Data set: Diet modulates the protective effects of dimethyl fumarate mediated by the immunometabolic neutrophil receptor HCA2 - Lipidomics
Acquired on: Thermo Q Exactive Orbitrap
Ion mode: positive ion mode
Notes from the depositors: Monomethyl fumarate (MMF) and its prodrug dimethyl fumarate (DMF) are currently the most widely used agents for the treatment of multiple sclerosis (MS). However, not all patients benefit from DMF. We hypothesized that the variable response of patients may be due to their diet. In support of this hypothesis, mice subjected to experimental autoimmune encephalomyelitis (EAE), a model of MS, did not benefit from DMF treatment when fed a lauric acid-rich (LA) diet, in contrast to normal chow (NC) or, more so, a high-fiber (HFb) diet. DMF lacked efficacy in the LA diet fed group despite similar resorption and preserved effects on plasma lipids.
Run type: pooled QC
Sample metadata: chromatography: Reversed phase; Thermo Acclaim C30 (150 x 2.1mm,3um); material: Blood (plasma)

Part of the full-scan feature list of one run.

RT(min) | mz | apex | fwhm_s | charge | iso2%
19.29 | 962.7817 | 5.9e5 | 23 | - | -
19.29 | 687.5681 | 3.8e5 | 16 | - | -
19.33 | 1776.4247 | 5.6e6 | 13 | 1 | 63
19.33 | 915.6831 | 5.4e6 | 13 | 1 | 22
19.33 | 1800.4256 | 3.6e6 | 13 | 1 | -
19.33 | 936.7757 | 2.2e6 | 13 | 1 | -
19.33 | 1850.4440 | 2.0e6 | 13 | 1 | 88
19.33 | 890.7809 | 1.4e6 | 24 | 1 | -
19.33 | 1752.4184 | 9.3e5 | 11 | - | -
19.33 | 1103.6715 | 8.7e5 | 16 | - | -
19.38 | 1826.4424 | 1.1e7 | 11 | 1 | 86
19.38 | 1020.7996 | 9.4e6 | 11 | 1 | 28
19.38 | 597.4870 | 8.7e6 | 13 | 1 | -
19.38 | 1871.5033 | 7.0e6 | 8 | 1 | -
19.38 | 877.7274 | 5.7e6 | 21 | 1 | 25
19.38 | 647.5025 | 5.0e6 | 13 | 1 | -
19.38 | 1821.4873 | 4.7e6 | 11 | 1 | 87
19.38 | 985.7940 | 3.7e6 | 8 | - | -
19.38 | 600.5061 | 3.6e6 | 13 | - | -
19.38 | 1025.7550 | 2.7e6 | 16 | 1 | -
19.38 | 1153.6852 | 2.2e6 | 11 | - | -
19.38 | 898.7652 | 2.2e6 | 21 | - | -
19.38 | 880.7389 | 1.9e6 | 22 | 1 | -
19.38 | 1774.4087 | 1.7e6 | 24 | 1 | -
19.38 | 956.7667 | 1.6e6 | 13 | 1 | -
19.38 | 969.8328 | 1.2e6 | 13 | 1 | -
19.38 | 1770.4617 | 7.1e5 | 8 | - | -
19.38 | 1845.4894 | 6.4e5 | 16 | - | -
19.38 | 995.8474 | 5.4e5 | 11 | 1 | -
19.38 | 813.6838 | 4.3e5 | 22 | - | -
19.38 | 835.6770 | 3.8e5 | 13 | - | -
19.38 | 920.8324 | 3.4e5 | 24 | - | -
19.42 | 927.7429 | 1.0e7 | 14 | 1 | 19
19.42 | 986.7908 | 8.1e6 | 11 | 1 | 18
19.42 | 1017.7122 | 4.2e6 | 11 | 1 | -
19.42 | 882.7768 | 1.7e6 | 8 | 1 | -
19.42 | 1748.3957 | 1.6e6 | 16 | 1 | -
19.42 | 1291.4026 | 1.3e6 | 11 | - | -
19.42 | 1927.4781 | 1.2e6 | 8 | - | -
19.42 | 1007.6839 | 7.8e5 | 11 | 1 | -
19.42 | 1795.4725 | 7.2e5 | 11 | 1 | -
19.42 | 826.6999 | 4.7e5 | 24 | - | -
19.42 | 256.2994 | 4.6e5 | 94 | - | -
19.42 | 806.7131 | 2.5e5 | 16 | - | -
19.47 | 999.7395 | 1.1e7 | 16 | 1 | -
19.47 | 1693.4253 | 4.0e6 | 11 | 1 | -
19.47 | 860.7341 | 1.4e6 | 21 | - | -
19.47 | 830.7229 | 1.2e6 | 32 | 1 | -
19.47 | 1015.7148 | 1.0e6 | 14 | - | -
19.47 | 595.4715 | 7.2e5 | 30 | - | -
19.47 | 983.7889 | 5.9e5 | 22 | - | -
19.47 | 982.7845 | 5.2e5 | 29 | - | -
19.51 | 1672.3649 | 8.5e6 | 11 | 1 | 92
19.51 | 788.6227 | 3.9e6 | 11 | - | -
19.51 | 1597.3393 | 3.5e6 | 11 | - | -
19.51 | 1617.3965 | 2.7e6 | 11 | 1 | -
19.51 | 749.6652 | 2.5e6 | 8 | - | -
19.51 | 1724.3915 | 2.2e6 | 18 | 1 | -
19.51 | 808.7127 | 1.9e6 | 11 | - | -
19.51 | 807.7173 | 1.6e6 | 16 | - | -
19.51 | 852.7138 | 1.4e6 | 16 | - | -
19.51 | 1536.2716 | 1.1e6 | 11 | 1 | -
19.51 | 872.7505 | 8.5e5 | 16 | - | -
19.51 | 569.4556 | 5.3e5 | 13 | - | -
19.56 | 1622.3494 | 9.2e6 | 13 | 1 | 79
19.56 | 439.3774 | 7.6e6 | 13 | 1 | -
19.56 | 577.5183 | 5.7e6 | 13 | 1 | -
19.56 | 761.6052 | 5.6e6 | 11 | 1 | -
19.56 | 369.3507 | 2.3e6 | 16 | 1 | -
19.56 | 813.6176 | 2.2e6 | 16 | - | -
19.56 | 781.7023 | 2.0e6 | 11 | 1 | -
19.56 | 604.5369 | 1.0e6 | 24 | - | -
19.60 | 1648.3653 | 1.2e7 | 13 | 1 | 76
19.60 | 1541.3644 | 9.0e6 | 10 | 1 | 49
19.60 | 856.7377 | 7.1e6 | 16 | 1 | -
19.60 | 1643.4122 | 4.2e6 | 13 | 1 | 68
19.60 | 1669.4254 | 2.7e6 | 16 | 1 | -
19.60 | 938.7796 | 1.2e6 | 24 | - | -
19.60 | 1720.4442 | 9.6e5 | 13 | - | -
19.60 | 711.5682 | 9.3e5 | 19 | - | -
19.64 | 903.7432 | 1.1e7 | 11 | 1 | 22
19.64 | 1572.3347 | 1.1e7 | 13 | 1 | 61
19.64 | 1700.3938 | 1.1e7 | 13 | 1 | 72
19.64 | 932.7685 | 9.7e6 | 13 | 1 | -
19.64 | 1598.3501 | 8.8e6 | 13 | 1 | 71
19.64 | 602.5218 | 8.7e6 | 13 | - | -
19.64 | 906.7538 | 7.4e6 | 11 | 1 | -
19.64 | 1695.4412 | 4.5e6 | 11 | 1 | -
19.64 | 801.6965 | 4.4e6 | 11 | - | -
19.64 | 1593.3957 | 4.3e6 | 11 | 1 | -
19.64 | 1567.3802 | 4.3e6 | 11 | 1 | 68
19.64 | 1721.4550 | 4.1e6 | 19 | 1 | -
19.64 | 839.6531 | 3.1e6 | 11 | 1 | -
19.64 | 1750.4059 | 3.0e6 | 13 | 1 | -
19.64 | 813.6362 | 2.2e6 | 11 | - | -
19.64 | 937.7241 | 1.8e6 | 11 | 1 | -
19.64 | 706.6130 | 1.3e6 | 16 | - | -
19.64 | 1771.4731 | 1.3e6 | 11 | 1 | -
19.64 | 1746.4580 | 1.2e6 | 11 | - | -
19.64 | 887.7094 | 1.1e6 | 30 | - | -
